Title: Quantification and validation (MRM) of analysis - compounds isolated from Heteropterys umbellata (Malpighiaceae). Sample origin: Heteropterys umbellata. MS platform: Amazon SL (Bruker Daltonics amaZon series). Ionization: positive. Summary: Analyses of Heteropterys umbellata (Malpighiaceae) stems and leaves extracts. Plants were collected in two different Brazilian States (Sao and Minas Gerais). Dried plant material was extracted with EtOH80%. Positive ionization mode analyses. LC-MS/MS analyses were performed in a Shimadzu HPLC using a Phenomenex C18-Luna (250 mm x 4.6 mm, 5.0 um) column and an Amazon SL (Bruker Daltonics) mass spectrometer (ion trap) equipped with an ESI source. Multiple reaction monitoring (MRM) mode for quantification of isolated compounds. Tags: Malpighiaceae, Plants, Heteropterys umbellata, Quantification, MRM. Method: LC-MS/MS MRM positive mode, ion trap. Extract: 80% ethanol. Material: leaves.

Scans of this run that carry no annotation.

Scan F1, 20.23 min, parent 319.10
| m/z | intensità (%) |
| :-: | :-: |
| 319.07 | 100 |

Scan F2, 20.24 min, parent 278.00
| m/z | intensità (%) |
| :-: | :-: |
| 277.95 | 100 |
| 275.86 | 20 |
| 278.14 | 9 |

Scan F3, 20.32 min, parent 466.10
| m/z | intensità (%) |
| :-: | :-: |
| 464.09 | 100 |
| 466.07 | 21 |

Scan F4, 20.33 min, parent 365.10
| m/z | intensità (%) |
| :-: | :-: |
| 364.94 | 100 |
| 363.15 | 18 |
| 365.08 | 18 |
| 365.34 | 6 |

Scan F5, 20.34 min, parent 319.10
| m/z | intensità (%) |
| :-: | :-: |
| 319.09 | 100 |

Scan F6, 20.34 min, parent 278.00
| m/z | intensità (%) |
| :-: | :-: |
| 277.94 | 100 |
| 278.18 | 26 |
| 275.84 | 20 |

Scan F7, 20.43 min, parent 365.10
| m/z | intensità (%) |
| :-: | :-: |
| 364.89 | 100 |
| 365.11 | 39 |
| 363.08 | 23 |

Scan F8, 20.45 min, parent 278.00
| m/z | intensità (%) |
| :-: | :-: |
| 277.13 | 100 |
| 278.11 | 18 |
| 276.77 | 4 |
| 278.20 | 3 |

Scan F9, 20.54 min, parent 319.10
| m/z | intensità (%) |
| :-: | :-: |
| 318.99 | 100 |
| 319.31 | 47 |
| 316.89 | 4 |

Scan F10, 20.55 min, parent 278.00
| m/z | intensità (%) |
| :-: | :-: |
| 277.10 | 100 |
| 277.94 | 12 |
| 276.77 | 5 |
| 278.29 | 4 |
| 278.11 | 4 |

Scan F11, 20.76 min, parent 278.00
| m/z | intensità (%) |
| :-: | :-: |
| 278.04 | 100 |
| 278.22 | 38 |
| 276.05 | 10 |

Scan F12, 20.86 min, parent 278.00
| m/z | intensità (%) |
| :-: | :-: |
| 278.01 | 100 |
| 278.21 | 46 |
| 276.17 | 5 |

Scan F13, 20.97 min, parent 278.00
| m/z | intensità (%) |
| :-: | :-: |
| 278.24 | 100 |
| 277.90 | 97 |
| 276.17 | 13 |
| 275.86 | 11 |

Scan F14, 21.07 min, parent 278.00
| m/z | intensità (%) |
| :-: | :-: |
| 278.22 | 100 |
| 277.87 | 57 |
| 276.05 | 28 |

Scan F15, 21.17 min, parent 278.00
| m/z | intensità (%) |
| :-: | :-: |
| 278.04 | 100 |
| 276.15 | 67 |

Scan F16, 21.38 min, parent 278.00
| m/z | intensità (%) |
| :-: | :-: |
| 277.97 | 100 |
| 278.17 | 29 |
| 276.20 | 28 |
| 262.68 | 22 |

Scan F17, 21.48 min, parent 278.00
| m/z | intensità (%) |
| :-: | :-: |
| 277.96 | 100 |
| 278.16 | 18 |
| 262.68 | 17 |
| 276.03 | 11 |

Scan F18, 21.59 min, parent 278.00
| m/z | intensità (%) |
| :-: | :-: |
| 277.90 | 100 |
| 275.49 | 45 |
| 276.02 | 25 |
| 278.10 | 13 |

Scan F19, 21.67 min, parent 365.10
| m/z | intensità (%) |
| :-: | :-: |
| 365.13 | 100 |
| 363.14 | 25 |

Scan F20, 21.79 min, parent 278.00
| m/z | intensità (%) |
| :-: | :-: |
| 278.20 | 100 |
| 276.14 | 46 |
| 275.68 | 6 |

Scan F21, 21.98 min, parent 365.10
| m/z | intensità (%) |
| :-: | :-: |
| 365.06 | 100 |
| 363.12 | 20 |
| 365.32 | 1 |

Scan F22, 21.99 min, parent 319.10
| m/z | intensità (%) |
| :-: | :-: |
| 319.07 | 100 |
| 317.08 | 77 |

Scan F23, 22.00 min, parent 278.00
| m/z | intensità (%) |
| :-: | :-: |
| 278.06 | 100 |
| 276.09 | 14 |

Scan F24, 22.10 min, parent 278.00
| m/z | intensità (%) |
| :-: | :-: |
| 277.97 | 100 |
| 276.09 | 13 |
| 278.25 | 11 |

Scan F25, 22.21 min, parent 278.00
| m/z | intensità (%) |
| :-: | :-: |
| 277.96 | 100 |
| 219.99 | 32 |
| 278.25 | 14 |

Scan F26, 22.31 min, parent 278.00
| m/z | intensità (%) |
| :-: | :-: |
| 278.00 | 100 |
| 276.14 | 32 |
| 219.99 | 19 |
| 278.22 | 5 |

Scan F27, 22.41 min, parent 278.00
| m/z | intensità (%) |
| :-: | :-: |
| 278.00 | 100 |
| 276.15 | 94 |
| 278.21 | 9 |

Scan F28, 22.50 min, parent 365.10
| m/z | intensità (%) |
| :-: | :-: |
| 365.17 | 100 |
| 363.19 | 15 |
| 365.41 | 1 |

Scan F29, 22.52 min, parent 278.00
| m/z | intensità (%) |
| :-: | :-: |
| 276.14 | 100 |
| 278.02 | 52 |

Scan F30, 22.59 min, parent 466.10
| m/z | intensità (%) |
| :-: | :-: |
| 466.12 | 100 |
| 464.15 | 9 |
